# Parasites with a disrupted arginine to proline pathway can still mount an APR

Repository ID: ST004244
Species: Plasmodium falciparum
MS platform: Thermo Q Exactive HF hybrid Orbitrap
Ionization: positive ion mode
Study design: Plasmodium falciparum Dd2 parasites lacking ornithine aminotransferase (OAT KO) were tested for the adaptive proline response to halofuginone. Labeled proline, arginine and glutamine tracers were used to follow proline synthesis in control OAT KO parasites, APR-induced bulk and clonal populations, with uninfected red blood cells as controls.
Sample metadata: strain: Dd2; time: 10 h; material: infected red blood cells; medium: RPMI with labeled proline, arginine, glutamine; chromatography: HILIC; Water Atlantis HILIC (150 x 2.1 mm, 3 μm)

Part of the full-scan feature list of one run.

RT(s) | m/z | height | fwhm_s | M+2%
425 | 644.425 | 5.6e5 | 4 | -
425 | 172.133 | 4.0e5 | 2 | -
425 | 196.169 | 2.6e6 | 4 | -
425 | 174.136 | 1.9e6 | 2 | -
425 | 74.096 | 1.7e6 | 4 | -
425 | 102.128 | 6.5e5 | 2 | -
425 | 90.091 | 3.7e5 | 2 | -
426 | 102.128 | 5.9e5 | 3 | -
426 | 172.133 | 3.8e5 | 4 | -
426 | 197.173 | 3.6e5 | 3 | -
427 | 124.087 | 1.7e6 | 3 | -
427 | 138.127 | 5.4e5 | 3 | -
427 | 196.169 | 2.4e6 | 2 | -
427 | 174.136 | 1.5e6 | 2 | -
428 | 187.225 | 8.0e5 | 1 | -
428 | 100.075 | 2.1e6 | 4 | -
428 | 90.091 | 5.3e5 | 4 | -
428 | 132.102 | 5.1e5 | 1 | -
429 | 174.136 | 1.3e6 | 3 | -
429 | 678.468 | 1.7e6 | 4 | 9
429 | 184.073 | 9.1e5 | 7 | -
429 | 192.159 | 4.0e5 | 4 | -
429 | 74.096 | 2.0e6 | 4 | -
430 | 787.666 | 1.8e6 | 4 | 12
430 | 785.651 | 1.0e6 | 4 | -
430 | 101.071 | 1.0e6 | 6 | -
430 | 132.102 | 2.9e6 | 2 | -
430 | 216.085 | 7.4e5 | 5 | -
430 | 118.065 | 4.6e5 | 1 | -
431 | 196.169 | 2.5e6 | 3 | -
431 | 676.453 | 1.1e6 | 4 | -
431 | 86.096 | 8.5e5 | 3 | -
431 | 172.133 | 3.6e5 | 2 | -
432 | 118.065 | 4.5e5 | 1 | -
432 | 194.115 | 3.6e5 | 2 | -
432 | 132.102 | 1.7e6 | 2 | -
432 | 102.128 | 6.8e5 | 4 | -
433 | 100.075 | 2.3e6 | 4 | -
433 | 124.087 | 1.1e6 | 2 | -
433 | 664.454 | 4.6e5 | 6 | -
433 | 759.635 | 4.5e5 | 5 | -
433 | 141.000 | 4.4e5 | 6 | -
433 | 118.065 | 4.1e5 | 2 | -
434 | 172.133 | 3.5e5 | 1 | -
434 | 196.169 | 2.7e6 | 3 | -
434 | 118.065 | 4.3e5 | 1 | -
435 | 124.087 | 1.0e6 | 2 | -
435 | 130.159 | 5.4e5 | 15 | -
435 | 733.621 | 5.1e5 | 4 | -
435 | 146.165 | 8.8e5 | 3 | -
435 | 144.982 | 3.4e5 | 4 | -
435 | 158.027 | 1.3e6 | 2 | -
435 | 216.085 | 8.2e5 | 4 | -
435 | 118.065 | 4.8e5 | 3 | -
436 | 194.115 | 5.2e5 | 6 | -
436 | 196.169 | 2.6e6 | 9 | 1
436 | 100.075 | 2.3e6 | 3 | -
436 | 124.087 | 1.0e6 | 5 | -
436 | 666.433 | 9.3e5 | 4 | 10
436 | 102.128 | 7.2e5 | 4 | -
436 | 672.420 | 6.0e5 | 5 | 5
437 | 731.605 | 2.1e6 | 4 | 8
437 | 705.589 | 1.2e6 | 4 | 10
437 | 146.165 | 9.1e5 | 6 | -
437 | 158.027 | 8.1e5 | 1 | -
437 | 279.093 | 7.9e5 | 16 | -
437 | 318.166 | 6.7e5 | 22 | -
437 | 195.087 | 4.8e5 | 16 | -
437 | 172.133 | 3.8e5 | 4 | -
438 | 100.075 | 2.2e6 | 4 | -
438 | 132.102 | 1.9e6 | 1 | -
438 | 158.027 | 1.3e6 | 2 | -
438 | 729.589 | 7.8e5 | 4 | -
438 | 86.096 | 7.3e5 | 6 | -
438 | 302.195 | 3.9e5 | 6 | -
439 | 158.027 | 1.2e6 | 4 | -
439 | 118.065 | 4.2e5 | 3 | -
439 | 102.128 | 6.4e5 | 3 | -
439 | 717.589 | 3.7e5 | 5 | 13
439 | 279.093 | 6.8e5 | 2 | -
439 | 172.133 | 3.6e5 | 2 | -
440 | 260.123 | 5.8e5 | 2 | -
440 | 74.096 | 3.2e6 | 3 | -
441 | 74.096 | 2.9e6 | 1 | -
441 | 216.085 | 6.3e5 | 2 | -
441 | 78.173 | 4.7e5 | 2 | -
441 | 184.073 | 9.6e5 | 2 | -
441 | 172.133 | 3.7e5 | 1 | -
442 | 130.159 | 4.7e5 | 1 | -
442 | 78.174 | 3.8e5 | 3 | -
442 | 726.558 | 1.8e6 | 6 | -
442 | 184.073 | 1.2e6 | 2 | -
442 | 636.422 | 1.1e6 | 4 | 7
442 | 78.173 | 6.3e5 | 3 | -
443 | 701.557 | 1.4e6 | 3 | -
443 | 226.951 | 8.0e5 | 1 | -
443 | 279.093 | 7.2e5 | 4 | -
443 | 187.225 | 8.9e5 | 5 | -
443 | 86.096 | 7.4e5 | 2 | -
443 | 689.557 | 6.7e5 | 3 | 10
